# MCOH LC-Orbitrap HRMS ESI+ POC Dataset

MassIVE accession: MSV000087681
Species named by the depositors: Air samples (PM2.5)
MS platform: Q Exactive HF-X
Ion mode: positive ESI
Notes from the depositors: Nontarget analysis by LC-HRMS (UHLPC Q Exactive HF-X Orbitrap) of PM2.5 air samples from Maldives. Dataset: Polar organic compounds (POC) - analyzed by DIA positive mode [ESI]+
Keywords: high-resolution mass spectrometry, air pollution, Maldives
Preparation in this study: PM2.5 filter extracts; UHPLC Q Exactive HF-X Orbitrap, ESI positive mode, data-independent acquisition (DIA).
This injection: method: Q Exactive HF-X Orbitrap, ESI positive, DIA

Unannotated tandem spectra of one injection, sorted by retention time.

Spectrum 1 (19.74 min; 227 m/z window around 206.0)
mass/charge: 51.023, 53.039, 55.018, 55.055, 57.070, 59.049, 62.982, 65.039, 67.054, 69.070, 78.999, 79.059, 81.077, 83.093, 91.060, 93.074, 95.054, 95.090, 98.988, 100.116, 101.118, 105.046, 107.051, 111.021, 111.044, 149.024, 149.060, 181.086
rel_int: 4.9, 6.1, 4.0, 21.8, 5.4, 8.3, 21.7, 6.0, 5.9, 4.9, 30.2, 7.6, 5.3, 9.4, 7.6, 4.0, 12.2, 4.0, 13.5, 100.0, 6.5, 3.9, 16.5, 5.4, 3.7, 5.6, 5.1, 5.0

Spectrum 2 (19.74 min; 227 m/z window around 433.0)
mass/charge: 55.055, 57.070, 62.982, 67.054, 69.070, 71.086, 79.059, 81.077, 82.073, 83.057, 83.093, 85.108, 95.090, 97.105, 98.988, 100.079, 100.116, 105.002, 107.051, 109.101, 111.044, 111.117, 149.060, 167.071, 182.154, 210.149, 227.176, 343.307
rel_int: 100.0, 22.9, 6.2, 16.8, 13.1, 11.4, 7.4, 17.2, 11.0, 9.8, 34.2, 7.1, 14.8, 8.9, 32.8, 9.8, 79.8, 17.0, 20.2, 7.8, 13.6, 6.0, 8.1, 6.1, 15.0, 19.3, 8.5, 8.3

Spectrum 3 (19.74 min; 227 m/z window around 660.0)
mass/charge: 55.055, 57.070, 67.054, 69.070, 71.086, 81.077, 83.093, 93.074, 95.090, 97.105, 100.116, 101.118, 107.051, 109.101, 111.044, 128.071, 139.087, 182.154, 209.165, 210.149, 313.181, 549.489, 553.391, 553.460, 577.520, 578.523, 603.535, 647.459
rel_int: 28.2, 27.5, 16.6, 21.5, 12.2, 22.5, 28.4, 8.3, 24.4, 9.2, 100.0, 6.8, 10.8, 12.6, 12.5, 12.9, 6.9, 48.0, 20.5, 32.7, 7.2, 11.6, 13.6, 8.9, 20.3, 7.5, 10.9, 8.0

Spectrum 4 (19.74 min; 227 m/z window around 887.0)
mass/charge: 71.086, 73.047, 81.077, 83.093, 85.108, 91.063, 93.074, 95.090, 97.105, 107.087, 109.101, 121.101, 123.117, 124.938, 128.954, 135.117, 164.921, 164.930, 167.056, 167.980, 184.074, 225.043, 237.080, 239.095, 249.158, 285.010, 299.062, 359.029
rel_int: 33.6, 64.3, 65.1, 45.7, 24.4, 100.0, 23.5, 79.7, 37.1, 27.1, 60.5, 31.8, 35.9, 25.0, 86.4, 23.2, 50.5, 23.8, 69.0, 50.3, 39.8, 39.1, 27.5, 47.4, 51.5, 31.2, 49.1, 31.6

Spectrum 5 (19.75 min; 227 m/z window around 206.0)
mass/charge: 51.023, 53.039, 55.055, 57.070, 59.049, 62.982, 65.039, 67.054, 69.070, 78.999, 79.059, 81.077, 83.093, 91.060, 93.074, 95.054, 95.090, 98.988, 100.079, 100.116, 101.118, 105.046, 107.051, 111.021, 111.044, 149.024, 149.060, 181.086
rel_int: 4.2, 5.9, 19.9, 5.9, 7.9, 22.0, 5.5, 5.4, 4.4, 29.9, 7.1, 5.5, 9.9, 7.7, 3.8, 12.4, 4.6, 15.3, 4.1, 100.0, 6.3, 4.1, 16.6, 4.7, 3.8, 5.8, 5.2, 4.8

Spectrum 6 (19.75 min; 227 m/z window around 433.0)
mass/charge: 55.055, 57.070, 62.982, 67.054, 69.070, 71.086, 79.059, 81.077, 82.073, 83.057, 83.093, 85.108, 91.060, 95.090, 97.105, 98.988, 100.079, 100.116, 105.002, 107.051, 109.101, 111.044, 111.117, 149.060, 182.154, 210.149, 227.176, 343.307
rel_int: 100.0, 24.6, 6.8, 15.8, 14.4, 10.6, 7.0, 17.9, 10.5, 9.6, 33.3, 7.5, 7.7, 15.1, 10.0, 35.8, 10.4, 83.5, 17.1, 20.6, 9.3, 13.0, 7.9, 9.7, 16.1, 22.3, 9.8, 8.5

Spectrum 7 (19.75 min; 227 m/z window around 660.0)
mass/charge: 55.055, 57.070, 62.982, 67.054, 69.070, 71.086, 81.077, 83.093, 93.074, 95.090, 97.105, 100.116, 107.051, 109.101, 111.044, 128.071, 128.954, 139.087, 182.154, 209.165, 210.149, 313.181, 549.488, 553.390, 553.459, 577.520, 603.535, 647.459
rel_int: 26.8, 26.1, 7.6, 16.8, 21.7, 10.7, 22.2, 28.2, 7.8, 22.1, 8.7, 100.0, 10.4, 13.0, 12.9, 12.1, 7.1, 8.0, 50.3, 21.3, 33.6, 7.5, 11.5, 13.4, 10.2, 20.5, 11.9, 7.8

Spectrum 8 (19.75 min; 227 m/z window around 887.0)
mass/charge: 71.086, 73.047, 81.077, 83.093, 85.108, 91.063, 95.090, 97.105, 107.087, 109.101, 121.102, 123.117, 124.938, 128.954, 135.117, 164.921, 164.930, 167.056, 167.980, 184.074, 225.043, 237.080, 239.095, 249.158, 285.010, 299.062, 359.029, 788.519
rel_int: 33.7, 64.4, 65.6, 46.9, 24.6, 100.0, 86.1, 38.2, 26.7, 64.3, 32.7, 33.8, 27.1, 87.9, 23.0, 49.4, 25.1, 63.3, 50.1, 39.9, 40.3, 28.3, 47.2, 52.0, 32.9, 48.7, 29.5, 22.7

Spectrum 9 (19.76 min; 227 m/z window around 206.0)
mass/charge: 51.023, 53.039, 55.018, 55.055, 57.070, 59.049, 62.982, 65.039, 67.054, 69.070, 78.999, 79.059, 81.077, 83.093, 91.060, 95.054, 95.090, 98.988, 100.079, 100.116, 101.118, 105.046, 107.051, 111.021, 111.044, 149.024, 149.060, 181.086
rel_int: 4.3, 6.4, 3.6, 21.8, 6.4, 7.2, 21.6, 5.1, 6.2, 4.7, 31.3, 6.8, 4.7, 9.9, 7.2, 10.6, 3.7, 13.8, 3.8, 100.0, 6.4, 4.0, 16.2, 5.4, 3.8, 5.9, 4.6, 5.3

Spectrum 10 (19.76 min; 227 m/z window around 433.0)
mass/charge: 55.055, 57.070, 62.982, 67.054, 69.070, 71.086, 79.059, 81.077, 82.073, 83.057, 83.093, 93.074, 95.090, 97.105, 98.988, 100.079, 100.116, 105.002, 107.051, 109.101, 111.044, 111.117, 149.060, 182.154, 210.149, 227.176, 343.307, 423.420
rel_int: 100.0, 26.9, 7.3, 15.8, 13.7, 10.8, 8.5, 18.4, 11.8, 9.6, 33.8, 6.5, 15.1, 8.4, 36.3, 11.5, 78.7, 12.0, 19.3, 9.1, 13.4, 6.4, 8.6, 17.3, 20.5, 8.7, 8.4, 6.7

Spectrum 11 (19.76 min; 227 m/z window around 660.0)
mass/charge: 55.055, 57.070, 67.054, 69.070, 71.086, 79.059, 81.077, 83.093, 93.074, 95.090, 97.105, 100.116, 101.118, 107.051, 109.101, 111.044, 128.071, 147.117, 182.154, 209.165, 210.149, 549.488, 553.391, 553.460, 577.520, 578.523, 603.535, 647.459
rel_int: 27.9, 27.0, 17.4, 22.3, 10.6, 6.9, 20.6, 29.4, 8.2, 24.2, 8.4, 100.0, 6.6, 11.2, 13.5, 12.8, 12.3, 6.9, 49.2, 20.7, 33.3, 9.4, 12.3, 10.1, 17.2, 7.0, 11.1, 7.6

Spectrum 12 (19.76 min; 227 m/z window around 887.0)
mass/charge: 71.086, 73.047, 81.077, 83.093, 85.108, 91.063, 93.074, 95.090, 97.105, 107.087, 109.102, 121.102, 123.117, 124.938, 128.954, 164.921, 164.930, 167.056, 167.980, 184.074, 225.043, 237.080, 239.096, 249.158, 285.010, 299.062, 359.029, 788.520
rel_int: 35.2, 61.9, 64.4, 46.5, 27.2, 100.0, 24.5, 86.0, 37.0, 27.8, 65.6, 32.1, 35.3, 28.0, 89.4, 50.6, 23.5, 66.6, 54.8, 37.0, 40.8, 29.1, 48.0, 51.9, 35.2, 51.5, 34.0, 24.9
